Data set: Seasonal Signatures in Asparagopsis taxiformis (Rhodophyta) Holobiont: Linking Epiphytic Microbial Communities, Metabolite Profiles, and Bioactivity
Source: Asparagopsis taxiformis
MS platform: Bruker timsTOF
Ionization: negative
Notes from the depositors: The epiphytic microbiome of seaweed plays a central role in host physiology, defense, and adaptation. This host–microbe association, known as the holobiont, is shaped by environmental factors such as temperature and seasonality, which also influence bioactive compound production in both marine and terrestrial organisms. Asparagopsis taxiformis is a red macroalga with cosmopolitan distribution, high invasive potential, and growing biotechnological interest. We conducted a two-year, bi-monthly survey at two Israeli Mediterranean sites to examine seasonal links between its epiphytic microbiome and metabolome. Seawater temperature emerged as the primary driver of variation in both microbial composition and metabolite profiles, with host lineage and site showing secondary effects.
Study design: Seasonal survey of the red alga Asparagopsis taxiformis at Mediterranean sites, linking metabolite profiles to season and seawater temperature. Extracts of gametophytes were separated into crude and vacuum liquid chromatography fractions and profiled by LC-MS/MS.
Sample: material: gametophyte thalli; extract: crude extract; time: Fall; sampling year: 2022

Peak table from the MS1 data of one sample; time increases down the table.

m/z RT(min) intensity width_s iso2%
122.968 6.47 1.0e4 193 -
440.861 6.47 6.7e3 69 -
162.960 6.47 4.4e3 160 -
456.835 6.47 2.6e3 65 -
140.978 6.51 4.8e3 183 -
612.797 6.51 2.9e3 65 -
271.228 6.57 2.5e3 10 -
138.941 6.60 3.5e3 13 -
445.187 6.65 7.5e4 8 5
771.339 6.65 2.7e4 8 14
265.109 6.65 2.3e4 9 -
145.051 6.65 1.4e4 8 -
425.158 6.65 1.0e4 8 -
115.040 6.65 6.7e3 8 -
371.073 6.65 6.3e3 8 -
421.142 6.65 5.6e3 13 47
431.172 6.65 4.0e3 7 -
350.234 6.65 3.6e3 7 -
469.148 6.65 3.3e3 7 -
119.050 6.65 2.6e3 7 -
283.119 6.65 2.4e3 7 -
265.148 6.68 4.9e4 7 -
385.166 6.74 7.0e3 17 -
291.200 6.76 1.2e4 9 -
204.914 6.76 4.2e3 199 -
395.244 6.82 1.1e4 7 -
594.964 6.86 5.4e3 6 -
537.113 6.86 4.3e3 13 -
643.078 6.88 4.0e3 13 -
383.188 6.88 2.6e3 12 -
407.188 6.88 2.3e3 10 -
325.185 6.90 1.5e5 13 6
311.169 6.90 6.7e4 9 5
365.177 6.90 9.3e3 12 -
471.142 6.90 9.2e3 12 -
449.160 6.90 6.1e3 13 -
577.106 6.90 5.0e3 13 -
351.162 6.90 4.2e3 9 -
457.126 6.90 4.1e3 9 -
447.180 6.90 3.4e3 13 -
409.167 6.90 2.5e3 10 -
435.145 6.90 2.5e3 8 -
309.175 6.96 1.7e4 6 -
385.178 6.97 4.2e3 6 -
555.285 7.02 2.0e4 7 -
305.216 7.02 8.8e3 9 -
274.182 7.02 7.4e3 8 -
577.268 7.02 4.0e3 6 -
599.249 7.02 3.1e3 6 -
199.171 7.04 1.2e4 7 -
194.906 7.04 4.0e3 79 -
353.201 7.08 1.2e4 7 -
277.149 7.08 7.6e3 6 -
483.273 7.08 3.6e3 6 -
470.725 7.10 4.2e3 6 -
397.227 7.17 5.1e3 5 -
293.179 7.19 2.0e4 7 -
443.208 7.21 5.5e3 7 -
235.135 7.21 3.3e3 6 -
483.201 7.21 3.1e3 5 -
525.212 7.21 2.5e3 5 -
421.227 7.23 1.1e5 7 6
549.173 7.23 3.3e3 6 -
319.231 7.25 3.5e3 15 -
353.216 7.30 7.9e3 11 -
491.267 7.32 3.1e3 4 -
383.244 7.32 2.6e3 12 -
287.223 7.35 7.1e3 48 -
485.283 7.35 4.7e3 8 -
339.200 7.39 4.5e4 10 6
653.376 7.39 3.6e3 5 -
379.193 7.39 2.6e3 10 -
485.157 7.39 2.4e3 9 -
225.186 7.41 5.3e3 7 -
144.976 7.43 3.1e3 68 -
653.302 7.46 8.4e3 6 -
337.206 7.48 1.0e4 5 -
367.232 7.50 5.5e3 13 -
213.186 7.50 4.4e3 8 -
381.232 7.62 5.3e3 5 -
473.283 7.64 2.3e4 6 -
417.211 7.64 8.7e3 10 -
297.244 7.67 5.6e3 12 -
425.258 7.69 2.9e3 4 -
286.891 7.71 2.6e3 99 -
321.211 7.72 4.8e3 5 -
299.202 7.76 1.1e4 7 -
368.318 7.76 3.1e3 6 -
352.863 7.76 2.5e3 103 -
263.166 7.81 3.0e3 7 -
357.254 7.81 2.8e3 4 -
233.155 7.87 9.3e3 6 -
239.202 7.87 7.4e3 8 -
255.233 7.91 3.5e4 10 -
301.218 7.96 1.4e4 8 -
227.202 7.98 1.4e5 6 -
491.322 8.00 4.8e3 7 -
551.344 8.00 4.2e3 6 -
277.218 8.06 5.8e3 11 -
250.145 8.11 4.1e3 5 -
246.899 8.18 2.9e3 87 -
666.061 8.21 7.6e3 5 -
205.160 8.27 2.1e5 6 -
253.218 8.34 1.4e5 8 -
291.197 8.36 2.0e4 5 -
281.249 8.38 1.0e4 18 -
469.239 8.38 3.0e3 74 -
303.233 8.44 1.3e4 8 -
229.160 8.44 2.4e3 5 -
241.218 8.46 1.0e5 8 -
353.307 8.53 2.1e4 8 -
301.218 8.53 7.5e3 15 -
525.344 8.53 4.5e3 24 -
279.233 8.55 8.5e4 8 -
343.268 8.55 2.6e3 69 -
134.973 8.59 2.6e3 105 -
489.269 8.63 2.6e3 76 -
439.307 8.69 1.3e4 11 -
484.306 8.69 6.7e3 6 -
477.305 8.69 4.8e3 6 -
843.676 8.69 3.9e3 75 -
465.306 8.71 7.0e3 7 -
429.248 8.71 5.9e3 72 -
465.224 8.73 3.4e3 67 -
267.233 8.78 3.3e4 11 -
352.323 8.78 2.7e4 6 -
412.343 8.78 1.4e4 6 -
351.291 8.78 1.2e4 9 -
334.312 8.78 6.1e3 6 -
543.297 8.78 6.0e3 6 -
481.332 8.78 2.4e3 6 -
341.270 8.80 3.0e3 7 -
902.693 8.83 5.1e3 74 -
479.320 8.85 7.1e3 7 -
305.249 8.85 6.1e3 10 -
467.231 8.85 5.1e3 75 -
350.307 8.85 4.7e3 16 -
428.338 8.85 3.9e3 7 -
880.649 8.85 2.3e3 58 -
842.673 8.87 7.0e3 72 -
879.651 8.89 2.4e3 63 -
271.228 8.89 2.3e3 92 -
369.281 8.89 2.3e3 67 -
561.438 8.94 4.4e3 6 -
729.626 8.94 4.2e3 8 -
313.192 8.94 3.6e3 8 -
255.233 8.96 2.0e6 7 2
585.529 8.96 2.2e4 9 13
295.226 8.96 6.7e3 8 -
323.221 8.96 6.5e3 9 -
337.237 8.96 5.9e3 6 -
878.648 8.96 4.1e3 62 -
658.278 8.96 3.9e3 22 -
373.203 8.96 3.3e3 8 -
663.505 8.96 3.1e3 6 -
154.948 8.96 2.4e3 83 -
672.293 9.01 3.9e3 21 -
284.260 9.12 1.2e4 32 -
303.233 9.12 7.8e3 8 -
281.249 9.15 5.8e5 9 2
655.422 9.15 1.0e5 7 11
690.284 9.15 3.3e4 31 6
611.545 9.15 7.0e3 11 -
691.399 9.18 4.3e4 7 42
295.265 9.18 1.9e4 11 -
737.452 9.21 2.4e4 6 -
172.958 9.24 2.5e3 78 -
695.312 9.27 1.7e4 5 -
676.275 9.27 1.3e4 34 -
763.467 9.27 5.2e3 7 -
456.270 9.27 2.6e3 36 -
269.249 9.30 8.4e4 19 -
516.289 9.30 1.6e4 28 -
678.278 9.30 3.9e3 28 -
640.303 9.32 1.0e4 26 -
496.282 9.32 6.3e3 31 -
305.004 9.32 2.8e3 28 -
536.295 9.32 2.4e3 31 -
407.266 9.35 1.2e5 65 10
700.325 9.35 9.3e4 26 6
445.240 9.35 3.0e4 54 -
680.318 9.35 1.0e4 22 18
688.315 9.35 8.2e3 26 -
476.276 9.35 7.8e3 26 -
307.265 9.35 6.0e3 12 -
556.301 9.35 4.1e3 28 -
686.309 9.38 1.4e5 26 -
444.245 9.38 2.0e4 54 -
467.287 9.44 3.2e4 59 13
839.499 9.44 1.9e4 7 18
270.253 9.44 1.7e4 19 -
443.242 9.47 6.4e4 56 -
447.238 9.47 3.6e3 57 -
453.271 9.49 2.4e4 41 -
591.430 9.52 1.1e4 7 -
239.060 9.52 3.5e3 7 -
242.177 9.55 1.1e4 13 -
672.293 9.55 1.0e4 12 -
297.279 9.55 2.7e3 7 -
765.483 9.58 5.9e5 8 14
